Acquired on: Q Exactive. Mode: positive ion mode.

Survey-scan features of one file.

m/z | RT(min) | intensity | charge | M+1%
623.173 | 7.49 | 9.4e4 | - | -
343.233 | 7.49 | 7.1e4 | - | -
183.078 | 7.49 | 6.9e4 | - | -
597.165 | 7.49 | 5.5e4 | - | -
160.133 | 7.49 | 4.6e4 | - | -
190.091 | 7.49 | 4.2e4 | - | -
246.069 | 7.52 | 3.0e5 | - | -
230.066 | 7.52 | 9.6e4 | - | -
263.095 | 7.52 | 8.9e4 | - | -
480.115 | 7.52 | 7.7e4 | - | -
761.586 | 7.52 | 7.2e4 | - | -
409.077 | 7.52 | 5.3e4 | - | -
152.047 | 7.52 | 5.1e4 | - | -
159.077 | 7.52 | 5.0e4 | - | -
145.986 | 7.52 | 4.9e4 | - | -
428.048 | 7.52 | 4.5e4 | - | -
488.142 | 7.52 | 4.4e4 | - | -
149.045 | 7.52 | 4.2e4 | - | -
217.082 | 7.54 | 3.5e5 | - | -
451.136 | 7.54 | 1.6e5 | - | -
138.092 | 7.54 | 6.2e4 | - | -
610.178 | 7.54 | 5.1e4 | - | -
128.071 | 7.54 | 4.8e4 | - | -
383.150 | 7.54 | 4.7e4 | - | -
422.109 | 7.54 | 4.6e4 | - | -
130.086 | 7.54 | 4.5e4 | - | -
115.039 | 7.57 | 3.1e5 | - | -
208.103 | 7.57 | 1.0e5 | - | -
449.060 | 7.57 | 4.9e4 | - | -
123.100 | 7.57 | 4.0e4 | - | -
308.134 | 7.59 | 4.0e5 | 1 | 14
148.097 | 7.59 | 1.7e5 | - | -
227.055 | 7.59 | 1.2e5 | - | -
279.071 | 7.59 | 1.2e5 | - | -
367.049 | 7.59 | 1.0e5 | - | -
197.045 | 7.59 | 1.0e5 | - | -
426.093 | 7.59 | 8.0e4 | - | -
198.076 | 7.59 | 7.7e4 | - | -
75.055 | 7.59 | 5.9e4 | - | -
116.083 | 7.59 | 5.4e4 | - | -
